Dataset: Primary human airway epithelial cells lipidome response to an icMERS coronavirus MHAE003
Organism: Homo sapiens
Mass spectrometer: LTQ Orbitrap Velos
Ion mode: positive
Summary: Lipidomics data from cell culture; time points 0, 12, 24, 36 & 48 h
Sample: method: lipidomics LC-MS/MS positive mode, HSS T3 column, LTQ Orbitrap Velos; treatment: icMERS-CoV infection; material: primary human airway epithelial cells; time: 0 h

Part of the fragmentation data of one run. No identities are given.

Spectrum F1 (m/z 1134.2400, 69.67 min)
```text
- (296.330) 5
- (297.333) 3
- (552.607) 50
- (553.610) 100
- (554.614) 43
- (580.638) 47
- (581.641) 98
- (582.645) 49
```

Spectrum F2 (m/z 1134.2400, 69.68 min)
```text
- (552.805) 48
- (553.803) 83
- (554.794) 44
- (580.845) 48
- (581.844) 100
- (582.824) 57
```

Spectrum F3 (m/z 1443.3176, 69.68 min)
```text
- (715.287) 59
- (841.871) 100
- (853.718) 85
- (872.951) 61
- (884.400) 58
- (1163.327) 46
- (1207.086) 47
- (1271.852) 54
- (1328.164) 67
- (1398.745) 54
- (1408.891) 76
- (1414.882) 59
- (1415.639) 53
- (1427.928) 61
```

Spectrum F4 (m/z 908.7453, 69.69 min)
```text
- (197.099) 23
- (283.308) 24
- (575.672) 22
- (589.727) 29
- (599.679) 22
- (609.767) 18
- (611.645) 15
- (823.926) 33
- (851.071) 30
- (863.966) 49
- (874.063) 17
- (890.155) 15
- (891.105) 38
- (892.008) 100
```

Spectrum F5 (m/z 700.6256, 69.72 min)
```text
- (364.396) 4
- (390.457) 5
- (580.921) 3
- (581.933) 17
- (582.915) 59
- (583.916) 23
- (682.073) 8
- (683.195) 29
- (683.885) 100
```

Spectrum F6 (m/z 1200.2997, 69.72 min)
```text
- (580.907) 13
- (586.781) 6
- (596.734) 100
- (597.845) 89
- (598.774) 7
- (613.824) 32
- (620.880) 50
- (624.784) 9
- (625.762) 16
- (639.785) 8
- (641.873) 5
- (1140.462) 13
- (1164.694) 6
- (1182.409) 16
```

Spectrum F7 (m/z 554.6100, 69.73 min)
```text
- (296.331) 32
- (297.335) 40
- (298.338) 4
- (300.326) 4
- (301.330) 4
- (535.601) 22
- (536.604) 5
- (554.615) 100
```

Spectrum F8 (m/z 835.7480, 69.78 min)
```text
- (497.706) 9
- (536.665) 10
- (543.735) 7
- (549.819) 8
- (562.734) 10
- (563.784) 16
- (564.835) 12
- (590.780) 8
- (723.777) 11
- (776.810) 22
- (779.894) 100
- (801.045) 8
- (818.046) 16
- (819.073) 30
```

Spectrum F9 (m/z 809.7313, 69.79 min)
```text
- (495.673) 24
- (536.642) 22
- (537.698) 23
- (538.780) 19
- (549.759) 62
- (550.835) 18
- (565.734) 23
- (566.724) 22
- (580.843) 26
- (749.844) 20
- (750.784) 100
- (753.902) 25
- (791.997) 89
- (792.994) 23
```

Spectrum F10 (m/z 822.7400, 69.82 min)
```text
- (521.693) 35
- (522.703) 100
- (523.675) 99
- (548.743) 15
- (549.719) 38
- (550.740) 83
- (551.730) 88
- (575.728) 12
- (576.750) 60
- (577.739) 74
- (604.757) 12
- (605.773) 21
- (805.280) 8
- (806.004) 59
```

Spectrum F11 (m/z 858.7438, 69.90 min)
```text
- (535.698) 10
- (549.713) 13
- (559.679) 29
- (561.688) 67
- (563.724) 10
- (573.711) 32
- (575.721) 17
- (587.719) 57
- (589.741) 14
- (599.770) 10
- (601.754) 28
- (603.818) 9
- (823.978) 15
- (842.014) 100
```

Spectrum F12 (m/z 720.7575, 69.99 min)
```text
- (184.235) 3
- (269.300) 4
- (380.662) 4
- (437.653) 3
- (451.514) 4
- (465.677) 3
- (479.736) 3
- (493.675) 4
- (535.626) 3
- (686.004) 25
- (702.158) 10
- (703.159) 36
- (703.965) 100
```

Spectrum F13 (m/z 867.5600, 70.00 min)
```text
- (473.702) 45
- (474.693) 30
- (475.710) 53
- (491.673) 86
- (492.772) 56
- (493.697) 100
- (584.830) 21
- (612.866) 21
- (613.765) 21
- (807.970) 36
- (808.933) 23
- (849.176) 21
- (850.104) 58
- (851.055) 21
```

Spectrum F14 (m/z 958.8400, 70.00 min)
```text
- (625.775) 14
- (635.761) 12
- (637.732) 37
- (639.744) 13
- (657.880) 10
- (659.760) 12
- (665.703) 10
- (689.774) 12
- (901.038) 14
- (923.190) 11
- (924.133) 35
- (940.247) 33
- (941.283) 100
- (942.244) 68
```

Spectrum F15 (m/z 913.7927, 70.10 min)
```text
- (95.085) 6
- (184.073) 51
- (208.784) 3
- (209.802) 3
- (287.771) 3
- (362.836) 3
- (375.795) 3
- (460.682) 3
- (572.994) 3
- (631.525) 4
- (659.552) 4
- (864.317) 3
- (877.865) 3
- (913.785) 100
```

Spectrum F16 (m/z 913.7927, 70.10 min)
```text
- (565.890) 17
- (566.786) 25
- (631.801) 19
- (633.787) 12
- (657.784) 14
- (659.795) 14
- (850.946) 9
- (854.032) 31
- (866.969) 9
- (878.144) 10
- (882.178) 11
- (895.269) 66
- (896.144) 100
- (896.977) 48
```

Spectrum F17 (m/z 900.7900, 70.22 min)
```text
- (575.722) 5
- (576.712) 7
- (577.725) 6
- (599.758) 9
- (600.735) 25
- (601.751) 34
- (602.750) 40
- (603.736) 32
- (628.884) 5
- (629.775) 5
- (866.062) 7
- (882.355) 5
- (883.083) 33
- (884.057) 100
```

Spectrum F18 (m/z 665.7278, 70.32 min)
```text
- (171.117) 7
- (227.180) 2
- (245.190) 1
- (300.325) 4
- (301.328) 1
- (338.378) 3
- (339.381) 2
- (352.393) 9
- (353.397) 3
- (356.388) 21
- (357.391) 10
- (646.722) 3
- (647.728) 2
- (665.736) 100
```

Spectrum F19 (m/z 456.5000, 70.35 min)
```text
- (122.063) 6
- (154.938) 6
- (223.742) 6
- (300.326) 28
- (301.329) 100
- (302.332) 77
- (363.757) 6
```

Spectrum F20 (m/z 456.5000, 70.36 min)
```text
- (312.722) 17
- (317.070) 5
- (339.671) 22
- (367.751) 30
- (368.702) 14
- (377.237) 6
- (385.685) 6
- (398.374) 18
- (403.460) 8
- (409.757) 28
- (410.777) 28
- (420.483) 16
- (433.200) 7
- (438.660) 100
```

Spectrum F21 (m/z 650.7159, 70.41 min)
```text
- (632.449) 11
- (633.697) 100
```

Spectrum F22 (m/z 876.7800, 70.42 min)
```text
- (576.698) 37
- (577.680) 34
- (578.778) 37
- (579.720) 34
- (595.726) 38
- (597.785) 42
- (603.741) 28
- (604.712) 26
- (605.758) 39
- (606.751) 30
- (607.783) 23
- (623.740) 31
- (859.428) 25
- (860.053) 100
```

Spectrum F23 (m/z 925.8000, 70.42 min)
```text
- (599.707) 7
- (600.698) 9
- (601.711) 22
- (602.718) 23
- (603.705) 7
- (604.724) 5
- (625.720) 13
- (626.729) 16
- (627.742) 18
- (628.723) 25
- (654.762) 7
- (891.054) 9
- (908.025) 42
- (909.017) 100
```

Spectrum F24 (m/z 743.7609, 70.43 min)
```text
- (281.297) 5
- (365.444) 6
- (473.563) 5
- (477.495) 6
- (491.742) 5
- (602.721) 5
- (603.876) 5
- (617.854) 5
- (659.903) 5
- (685.925) 6
- (688.039) 5
- (698.046) 5
- (707.944) 8
- (725.917) 100
```

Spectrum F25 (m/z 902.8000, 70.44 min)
```text
- (577.741) 11
- (595.690) 13
- (597.767) 27
- (601.747) 19
- (602.744) 24
- (603.752) 24
- (604.814) 20
- (605.747) 14
- (621.697) 68
- (623.700) 75
- (649.710) 40
- (868.039) 14
- (885.000) 20
- (886.063) 100
```

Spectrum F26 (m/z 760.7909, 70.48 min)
```text
- (184.133) 94
- (184.857) 11
- (281.279) 4
- (505.429) 5
- (575.848) 4
- (618.133) 4
- (687.110) 4
- (702.984) 4
- (705.055) 5
- (726.079) 9
- (729.104) 6
- (742.098) 5
- (743.042) 41
- (744.017) 100
```

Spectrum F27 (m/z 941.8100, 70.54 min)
```text
- (573.770) 15
- (577.740) 22
- (603.861) 19
- (658.745) 29
- (659.819) 100
- (660.837) 35
- (684.834) 17
- (685.850) 26
- (882.150) 31
- (883.074) 19
- (884.122) 15
- (923.316) 65
- (924.227) 95
- (925.166) 24
```

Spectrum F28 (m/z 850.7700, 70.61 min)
```text
- (538.813) 5
- (549.661) 32
- (550.646) 100
- (551.660) 98
- (575.667) 8
- (576.674) 28
- (577.680) 36
- (578.713) 31
- (579.732) 36
- (603.709) 6
- (604.719) 33
- (605.752) 36
- (833.192) 6
- (833.978) 41
```

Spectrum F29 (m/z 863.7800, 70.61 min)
```text
- (525.665) 63
- (563.742) 57
- (564.768) 62
- (565.724) 57
- (566.715) 44
- (577.768) 46
- (578.781) 47
- (589.705) 33
- (590.813) 54
- (591.740) 42
- (592.776) 52
- (845.350) 36
- (846.440) 78
- (847.083) 100
```

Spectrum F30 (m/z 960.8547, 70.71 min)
```text
- (529.845) 5
- (926.001) 27
- (942.383) 9
- (944.004) 100
- (944.955) 5
```
